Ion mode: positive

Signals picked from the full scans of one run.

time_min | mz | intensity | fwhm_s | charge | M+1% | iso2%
1.70 | 113.969 | 2.2e1 | 4 | - | - | -
1.70 | 344.088 | 3.0e0 | 5 | - | - | -
1.71 | 175.026 | 5.1e0 | 5 | - | - | -
1.72 | 242.986 | 7.1e0 | 4 | - | - | -
1.72 | 364.054 | 6.9e0 | 3 | - | - | -
1.72 | 241.172 | 4.1e0 | 5 | - | - | -
1.73 | 305.976 | 9.1e0 | 5 | - | - | -
1.73 | 139.003 | 1.7e1 | 7 | - | - | -
1.73 | 101.024 | 7.3e0 | 3 | - | - | -
1.73 | 143.038 | 7.1e0 | 7 | - | - | -
1.73 | 449.038 | 3.0e0 | 4 | - | - | -
1.75 | 129.016 | 1.2e1 | 7 | - | - | -
1.75 | 147.043 | 8.1e0 | 4 | - | - | -
1.77 | 121.065 | 1.6e1 | 5 | - | - | -
1.77 | 275.992 | 1.0e1 | 5 | - | - | -
1.78 | 148.057 | 8.1e0 | 6 | - | - | -
1.78 | 314.071 | 5.1e0 | 4 | - | - | -
1.79 | 385.085 | 2.4e1 | 3 | - | - | -
1.79 | 645.166 | 2.2e1 | 3 | - | - | -
1.80 | 159.962 | 5.1e0 | 5 | - | - | -
1.81 | 102.011 | 3.0e0 | 6 | - | - | -
1.82 | 141.005 | 6.1e0 | 4 | - | - | -
1.84 | 111.020 | 1.1e1 | 3 | - | - | -
1.86 | 229.153 | 3.0e1 | 14 | - | - | -
1.87 | 119.052 | 4.0e1 | 4 | - | - | -
1.88 | 213.984 | 3.4e1 | 5 | - | - | -
1.88 | 152.057 | 2.9e1 | 3 | - | - | -
1.88 | 615.165 | 2.5e1 | 3 | - | - | -
1.88 | 205.117 | 1.7e1 | 4 | - | - | -
1.88 | 298.570 | 1.4e1 | 3 | - | - | -
1.89 | 143.956 | 1.4e1 | 4 | - | - | -
1.89 | 171.987 | 9.4e0 | 4 | - | - | -
1.89 | 287.999 | 6.1e0 | 3 | - | - | -
1.90 | 260.165 | 2.8e1 | 2 | - | - | -
1.91 | 170.046 | 2.3e1 | 3 | - | - | -
1.91 | 258.989 | 7.1e0 | 4 | - | - | -
1.91 | 347.882 | 3.0e0 | 6 | - | - | -
1.92 | 189.122 | 2.2e1 | 2 | - | - | -
1.92 | 166.093 | 5.1e0 | 5 | - | - | -
1.93 | 113.966 | 4.1e1 | 19 | - | - | -
